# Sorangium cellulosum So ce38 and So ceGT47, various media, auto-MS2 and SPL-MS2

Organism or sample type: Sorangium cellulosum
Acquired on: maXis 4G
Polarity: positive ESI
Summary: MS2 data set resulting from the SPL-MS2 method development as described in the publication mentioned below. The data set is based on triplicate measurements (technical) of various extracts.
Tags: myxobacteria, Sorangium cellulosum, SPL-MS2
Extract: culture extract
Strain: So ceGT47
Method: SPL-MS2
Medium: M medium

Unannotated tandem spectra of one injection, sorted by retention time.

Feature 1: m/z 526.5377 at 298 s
m/z: 191.1181 int: 265
m/z: 199.1082 int: 232
m/z: 201.0874 int: 177
m/z: 219.1126 int: 168
m/z: 227.1030 int: 780
m/z: 242.1866 int: 264
m/z: 249.1243 int: 170
m/z: 277.1181 int: 208
m/z: 347.1923 int: 442
m/z: 358.7008 int: 166
m/z: 363.6931 int: 145
m/z: 372.6991 int: 284
m/z: 374.1705 int: 728
m/z: 375.1742 int: 163
m/z: 417.2229 int: 999
m/z: 417.7247 int: 545
m/z: 487.2525 int: 187
m/z: 518.2952 int: 121

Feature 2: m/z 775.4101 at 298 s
m/z: 185.1664 int: 207
m/z: 213.1596 int: 692
m/z: 244.1272 int: 88
m/z: 312.2285 int: 999
m/z: 313.2310 int: 176
m/z: 397.3183 int: 127
m/z: 417.2233 int: 149
m/z: 425.3114 int: 177
m/z: 554.2577 int: 126
m/z: 562.7680 int: 495
m/z: 563.2620 int: 648
m/z: 563.7657 int: 412
m/z: 564.2698 int: 210
m/z: 571.2822 int: 176
m/z: 619.3081 int: 224
m/z: 619.8069 int: 295
m/z: 620.3082 int: 171
m/z: 775.4154 int: 194

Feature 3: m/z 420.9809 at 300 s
m/z: 181.0981 int: 90
m/z: 199.1075 int: 81
m/z: 199.1811 int: 593
m/z: 227.1759 int: 895
m/z: 228.1785 int: 162
m/z: 238.1186 int: 417
m/z: 239.1746 int: 77
m/z: 256.1293 int: 390
m/z: 284.1972 int: 100
m/z: 289.1886 int: 83
m/z: 298.2126 int: 999
m/z: 299.2145 int: 234
m/z: 327.2021 int: 208
m/z: 341.2170 int: 128
m/z: 355.1980 int: 142
m/z: 369.2116 int: 145
m/z: 369.2858 int: 109
m/z: 397.2806 int: 175

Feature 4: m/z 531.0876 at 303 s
m/z: 191.1189 int: 401
m/z: 199.1081 int: 209
m/z: 219.1132 int: 147
m/z: 227.1118 int: 575
m/z: 249.0983 int: 108
m/z: 267.1080 int: 179
m/z: 277.1166 int: 190
m/z: 338.1446 int: 132
m/z: 356.1550 int: 300
m/z: 374.1702 int: 296
m/z: 377.1811 int: 165
m/z: 380.1906 int: 102
m/z: 421.7049 int: 999
m/z: 422.2062 int: 434
m/z: 422.7066 int: 176
m/z: 464.9617 int: 150
m/z: 469.2384 int: 181
m/z: 487.2538 int: 110

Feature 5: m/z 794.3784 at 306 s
m/z: 277.1563 int: 103
m/z: 283.1447 int: 860
m/z: 284.1471 int: 196
m/z: 311.1399 int: 999
m/z: 312.1424 int: 236
m/z: 424.2232 int: 424
m/z: 425.2261 int: 106
m/z: 582.7926 int: 132
m/z: 591.1138 int: 118
m/z: 604.6572 int: 177
m/z: 604.9918 int: 104
m/z: 638.8276 int: 216
m/z: 639.3295 int: 246
m/z: 664.3686 int: 106
m/z: 720.3599 int: 109
m/z: 720.8626 int: 176
m/z: 734.3554 int: 115
m/z: 785.3885 int: 116

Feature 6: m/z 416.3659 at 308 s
m/z: 172.0971 int: 75
m/z: 187.0765 int: 76
m/z: 187.1112 int: 97
m/z: 194.1173 int: 279
m/z: 205.0861 int: 269
m/z: 215.1069 int: 539
m/z: 216.1100 int: 78
m/z: 243.1025 int: 429
m/z: 244.1049 int: 79
m/z: 256.0956 int: 106
m/z: 260.1285 int: 175
m/z: 261.1116 int: 481
m/z: 274.1072 int: 648
m/z: 275.1120 int: 217
m/z: 278.1388 int: 999
m/z: 279.1213 int: 84
m/z: 292.1170 int: 154
m/z: 296.1486 int: 539

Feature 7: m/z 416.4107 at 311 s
m/z: 172.0969 int: 143
m/z: 177.0924 int: 107
m/z: 187.1115 int: 103
m/z: 205.0852 int: 175
m/z: 215.1074 int: 422
m/z: 243.1016 int: 386
m/z: 256.0970 int: 143
m/z: 260.1278 int: 157
m/z: 261.1123 int: 262
m/z: 274.1072 int: 832
m/z: 275.1114 int: 177
m/z: 278.1392 int: 999
m/z: 279.1229 int: 136
m/z: 279.1446 int: 101
m/z: 292.1173 int: 144
m/z: 296.1494 int: 574
m/z: 297.1509 int: 100
m/z: 321.1151 int: 85

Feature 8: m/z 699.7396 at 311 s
m/z: 199.1075 int: 110
m/z: 227.1028 int: 193
m/z: 320.1123 int: 188
m/z: 356.1440 int: 265
m/z: 455.2119 int: 138
m/z: 467.7337 int: 185
m/z: 518.2346 int: 156
m/z: 536.2746 int: 226
m/z: 536.7752 int: 146
m/z: 541.2684 int: 100
m/z: 568.2960 int: 83
m/z: 598.2890 int: 114
m/z: 598.7876 int: 180
m/z: 607.2949 int: 999
m/z: 607.7963 int: 640
m/z: 608.2969 int: 264
m/z: 609.8091 int: 122
m/z: 646.2945 int: 108

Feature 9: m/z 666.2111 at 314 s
m/z: 185.1286 int: 202
m/z: 240.1351 int: 143
m/z: 287.1767 int: 80
m/z: 313.1505 int: 115
m/z: 330.1768 int: 94
m/z: 332.1976 int: 155
m/z: 389.2388 int: 86
m/z: 441.2082 int: 118
m/z: 491.2735 int: 108
m/z: 500.2760 int: 999
m/z: 500.7778 int: 467
m/z: 501.2804 int: 125
m/z: 512.2432 int: 195
m/z: 573.8107 int: 479
m/z: 574.3138 int: 463
m/z: 574.8116 int: 164
m/z: 611.3142 int: 171
m/z: 612.3222 int: 93

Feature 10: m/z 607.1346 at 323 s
m/z: 183.1489 int: 199
m/z: 211.1439 int: 259
m/z: 251.1523 int: 113
m/z: 277.1549 int: 91
m/z: 295.1649 int: 162
m/z: 382.1905 int: 999
m/z: 383.1930 int: 237
m/z: 392.2170 int: 405
m/z: 393.2233 int: 131
m/z: 402.2143 int: 191
m/z: 411.2195 int: 89
m/z: 437.7320 int: 113
m/z: 450.7419 int: 140
m/z: 451.2440 int: 162
m/z: 467.2780 int: 124
m/z: 495.2744 int: 496
m/z: 496.2773 int: 224
m/z: 586.0131 int: 128

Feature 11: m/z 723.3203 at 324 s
m/z: 199.1072 int: 137
m/z: 238.1193 int: 176
m/z: 256.1292 int: 324
m/z: 327.2023 int: 276
m/z: 355.1971 int: 324
m/z: 416.2204 int: 92
m/z: 444.2443 int: 999
m/z: 445.2476 int: 270
m/z: 451.7411 int: 218
m/z: 452.2411 int: 112
m/z: 497.2378 int: 107
m/z: 501.2723 int: 116
m/z: 501.7760 int: 104
m/z: 605.2661 int: 233
m/z: 606.2686 int: 105
m/z: 628.8342 int: 97
m/z: 629.3359 int: 84
m/z: 718.3493 int: 187

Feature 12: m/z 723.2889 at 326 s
m/z: 256.1291 int: 422
m/z: 327.2019 int: 319
m/z: 355.1971 int: 344
m/z: 444.2452 int: 999
m/z: 445.2448 int: 262
m/z: 451.7375 int: 231
m/z: 466.9416 int: 159
m/z: 467.2730 int: 159
m/z: 485.2791 int: 299
m/z: 485.7773 int: 150
m/z: 501.2739 int: 296
m/z: 558.7876 int: 167
m/z: 605.2684 int: 263
m/z: 605.8104 int: 287
m/z: 606.3099 int: 150
m/z: 705.0142 int: 263
m/z: 705.3522 int: 461
m/z: 718.3508 int: 159

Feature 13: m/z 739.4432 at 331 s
m/z: 199.1807 int: 376
m/z: 227.1759 int: 390
m/z: 257.1241 int: 369
m/z: 299.1715 int: 613
m/z: 341.2179 int: 783
m/z: 356.1440 int: 300
m/z: 367.1697 int: 170
m/z: 384.2603 int: 191
m/z: 385.1805 int: 234
m/z: 412.2544 int: 999
m/z: 413.2568 int: 292
m/z: 455.2129 int: 261
m/z: 476.7399 int: 326
m/z: 497.3448 int: 234
m/z: 498.2659 int: 169
m/z: 525.3384 int: 382
m/z: 568.2977 int: 186
m/z: 696.3555 int: 169

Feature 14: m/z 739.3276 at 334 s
m/z: 199.1803 int: 194
m/z: 227.1756 int: 259
m/z: 257.1248 int: 221
m/z: 299.1714 int: 544
m/z: 341.2180 int: 703
m/z: 342.2205 int: 136
m/z: 356.1447 int: 278
m/z: 367.2336 int: 135
m/z: 384.2602 int: 166
m/z: 412.2546 int: 999
m/z: 413.2567 int: 271
m/z: 455.2130 int: 300
m/z: 476.7403 int: 138
m/z: 497.3436 int: 214
m/z: 525.3381 int: 229
m/z: 597.0032 int: 165
m/z: 597.3344 int: 176
m/z: 696.3543 int: 147

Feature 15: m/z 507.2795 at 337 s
m/z: 201.1246 int: 62
m/z: 201.1383 int: 64
m/z: 229.1195 int: 105
m/z: 255.0650 int: 999
m/z: 256.0686 int: 137
m/z: 257.1284 int: 112
m/z: 265.1158 int: 34
m/z: 279.1706 int: 38
m/z: 344.1619 int: 55

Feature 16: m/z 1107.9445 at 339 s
m/z: 163.0606 int: 59
m/z: 259.0807 int: 69
m/z: 295.1036 int: 67
m/z: 339.0914 int: 76
m/z: 381.3135 int: 61
m/z: 421.3460 int: 482
m/z: 422.3484 int: 175
m/z: 423.3571 int: 89
m/z: 439.3564 int: 999
m/z: 440.3579 int: 322
m/z: 441.3657 int: 84
m/z: 457.3667 int: 331
m/z: 458.3687 int: 121
m/z: 553.3829 int: 77
m/z: 571.3989 int: 83
m/z: 597.3775 int: 71
m/z: 615.3885 int: 79
m/z: 616.3888 int: 60

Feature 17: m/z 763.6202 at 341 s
m/z: 169.0973 int: 148
m/z: 229.1198 int: 138
m/z: 282.1807 int: 288
m/z: 316.1647 int: 168
m/z: 376.1851 int: 124
m/z: 387.2235 int: 999
m/z: 388.1476 int: 95
m/z: 388.2274 int: 235
m/z: 431.1930 int: 107
m/z: 473.2372 int: 111
m/z: 510.2893 int: 87
m/z: 516.2778 int: 97
m/z: 534.2913 int: 267
m/z: 544.2747 int: 347
m/z: 545.2755 int: 99
m/z: 629.3641 int: 108
m/z: 657.3589 int: 228
m/z: 658.3619 int: 170

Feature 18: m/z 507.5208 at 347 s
m/z: 199.1815 int: 31
m/z: 217.1342 int: 394
m/z: 218.1384 int: 88
m/z: 227.1764 int: 999
m/z: 228.1793 int: 151
m/z: 245.1286 int: 533
m/z: 246.1329 int: 122
m/z: 263.1397 int: 174
m/z: 360.1912 int: 153
m/z: 361.1917 int: 41
m/z: 392.1947 int: 98
m/z: 393.1971 int: 39
m/z: 411.2115 int: 32

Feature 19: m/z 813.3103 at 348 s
m/z: 228.1348 int: 301
m/z: 229.1384 int: 108
m/z: 249.1597 int: 76
m/z: 299.1713 int: 999
m/z: 300.1745 int: 155
m/z: 356.1440 int: 61
m/z: 384.2588 int: 155
m/z: 412.2550 int: 214
m/z: 413.2588 int: 58
m/z: 455.2116 int: 65
m/z: 518.2330 int: 94
m/z: 598.2888 int: 66
m/z: 607.2964 int: 204
m/z: 607.7958 int: 115
m/z: 608.2936 int: 70
m/z: 608.7990 int: 52
m/z: 698.3344 int: 62
m/z: 804.4078 int: 62

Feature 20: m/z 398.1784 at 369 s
m/z: 172.0963 int: 88
m/z: 187.1126 int: 89
m/z: 202.0868 int: 47
m/z: 204.1025 int: 117
m/z: 215.1071 int: 166
m/z: 216.1111 int: 54
m/z: 232.1344 int: 58
m/z: 233.1169 int: 51
m/z: 260.1289 int: 125
m/z: 261.1120 int: 247
m/z: 264.0643 int: 76
m/z: 274.1078 int: 119
m/z: 276.1217 int: 54
m/z: 277.1268 int: 49
m/z: 278.1387 int: 999
m/z: 279.1412 int: 145
m/z: 292.1159 int: 85
m/z: 378.1335 int: 52

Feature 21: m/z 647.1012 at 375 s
m/z: 175.1083 int: 70
m/z: 213.1591 int: 117
m/z: 219.1497 int: 268
m/z: 227.1746 int: 196
m/z: 244.1295 int: 633
m/z: 247.1442 int: 988
m/z: 248.1475 int: 150
m/z: 326.2433 int: 127
m/z: 357.2128 int: 80
m/z: 360.2280 int: 999
m/z: 361.2307 int: 233
m/z: 445.3155 int: 101
m/z: 460.1666 int: 88
m/z: 473.3105 int: 350
m/z: 474.3128 int: 155
m/z: 572.3767 int: 85
m/z: 573.2496 int: 130
m/z: 644.8387 int: 72

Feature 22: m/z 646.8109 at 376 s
m/z: 199.1809 int: 73
m/z: 213.1598 int: 132
m/z: 219.1494 int: 305
m/z: 227.1758 int: 186
m/z: 244.1295 int: 464
m/z: 247.1444 int: 999
m/z: 248.1470 int: 133
m/z: 288.1922 int: 112
m/z: 326.2432 int: 186
m/z: 360.2281 int: 996
m/z: 361.2312 int: 248
m/z: 445.3170 int: 126
m/z: 459.2956 int: 73
m/z: 460.1666 int: 76
m/z: 473.3117 int: 390
m/z: 474.3138 int: 131
m/z: 572.3785 int: 107
m/z: 573.2515 int: 76

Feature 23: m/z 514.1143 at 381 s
m/z: 188.0710 int: 759
m/z: 199.1808 int: 521
m/z: 205.0974 int: 714
m/z: 227.1754 int: 999
m/z: 228.1791 int: 134
m/z: 238.1191 int: 310
m/z: 256.1290 int: 648
m/z: 276.1339 int: 475
m/z: 298.2126 int: 864
m/z: 299.2153 int: 168
m/z: 327.2023 int: 571
m/z: 328.2055 int: 156
m/z: 355.1974 int: 513
m/z: 397.2808 int: 169
m/z: 398.2393 int: 136
m/z: 426.2332 int: 385
m/z: 427.2364 int: 145
m/z: 468.2806 int: 128

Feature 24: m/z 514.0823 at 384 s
m/z: 188.0710 int: 817
m/z: 199.1079 int: 215
m/z: 199.1808 int: 575
m/z: 205.0971 int: 790
m/z: 227.1760 int: 884
m/z: 228.1787 int: 149
m/z: 238.1183 int: 418
m/z: 256.1292 int: 712
m/z: 276.1343 int: 606
m/z: 298.2121 int: 999
m/z: 299.2163 int: 229
m/z: 327.2021 int: 742
m/z: 355.1973 int: 699
m/z: 356.1995 int: 142
m/z: 369.2849 int: 151
m/z: 397.2797 int: 194
m/z: 398.2390 int: 214
m/z: 426.2339 int: 390

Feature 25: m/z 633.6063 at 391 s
m/z: 169.0976 int: 154
m/z: 205.0973 int: 180
m/z: 217.1335 int: 441
m/z: 245.1290 int: 662
m/z: 246.1302 int: 127
m/z: 254.1860 int: 90
m/z: 282.1810 int: 489
m/z: 283.1869 int: 140
m/z: 316.1654 int: 999
m/z: 317.1683 int: 248
m/z: 318.1809 int: 375
m/z: 319.1845 int: 104
m/z: 401.2543 int: 479
m/z: 402.2578 int: 130
m/z: 429.2483 int: 499
m/z: 430.2508 int: 122
m/z: 486.2705 int: 435
m/z: 487.2764 int: 102

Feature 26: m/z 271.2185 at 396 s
m/z: 149.0249 int: 39
m/z: 153.0191 int: 122
m/z: 165.0192 int: 102
m/z: 169.0648 int: 155
m/z: 187.0760 int: 46
m/z: 197.0605 int: 182
m/z: 201.0536 int: 40
m/z: 215.0703 int: 962
m/z: 216.0746 int: 151
m/z: 225.0555 int: 162
m/z: 226.0618 int: 44
m/z: 227.0701 int: 93
m/z: 228.0409 int: 44
m/z: 229.0489 int: 46
m/z: 243.0653 int: 999
m/z: 244.0680 int: 155
m/z: 253.0496 int: 489
m/z: 254.0521 int: 70

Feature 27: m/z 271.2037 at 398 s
m/z: 153.0192 int: 89
m/z: 159.0467 int: 47
m/z: 165.0194 int: 48
m/z: 169.0658 int: 75
m/z: 187.0386 int: 47
m/z: 197.0601 int: 108
m/z: 200.0486 int: 60
m/z: 201.0547 int: 45
m/z: 215.0703 int: 982
m/z: 216.0732 int: 132
m/z: 225.0535 int: 136
m/z: 227.0695 int: 64
m/z: 229.0492 int: 73
m/z: 242.0565 int: 50
m/z: 243.0652 int: 999
m/z: 244.0687 int: 182
m/z: 253.0492 int: 493
m/z: 254.0532 int: 105

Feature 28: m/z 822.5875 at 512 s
m/z: 188.0556 int: 80
m/z: 236.1102 int: 564
m/z: 237.1133 int: 127
m/z: 275.0872 int: 71
m/z: 293.0977 int: 999
m/z: 293.1322 int: 959
m/z: 294.1008 int: 133
m/z: 294.1348 int: 206
m/z: 295.1278 int: 74
m/z: 311.1087 int: 238
m/z: 380.1625 int: 144
m/z: 398.1714 int: 168
m/z: 530.1812 int: 98
m/z: 567.2097 int: 403
m/z: 568.2147 int: 165
m/z: 585.2206 int: 746
m/z: 586.2249 int: 177
m/z: 603.2312 int: 113

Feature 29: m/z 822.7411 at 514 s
m/z: 188.0556 int: 72
m/z: 236.1102 int: 528
m/z: 237.1136 int: 106
m/z: 293.0980 int: 999
m/z: 293.1324 int: 875
m/z: 294.1004 int: 106
m/z: 294.1338 int: 196
m/z: 311.1081 int: 292
m/z: 380.1634 int: 153
m/z: 398.1743 int: 110
m/z: 506.1948 int: 62
m/z: 512.1699 int: 65
m/z: 530.1821 int: 74
m/z: 567.2099 int: 370
m/z: 568.2141 int: 119
m/z: 585.2219 int: 780
m/z: 586.2242 int: 175
m/z: 603.2334 int: 89

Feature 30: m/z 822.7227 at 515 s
m/z: 236.1108 int: 525
m/z: 237.1126 int: 115
m/z: 275.0873 int: 66
m/z: 293.0981 int: 894
m/z: 293.1321 int: 999
m/z: 294.1010 int: 159
m/z: 294.1346 int: 197
m/z: 311.1084 int: 268
m/z: 380.1631 int: 139
m/z: 398.1741 int: 122
m/z: 506.1930 int: 69
m/z: 512.1695 int: 88
m/z: 530.1837 int: 81
m/z: 567.2104 int: 411
m/z: 568.2126 int: 103
m/z: 585.2214 int: 798
m/z: 586.2249 int: 202
m/z: 603.2314 int: 72
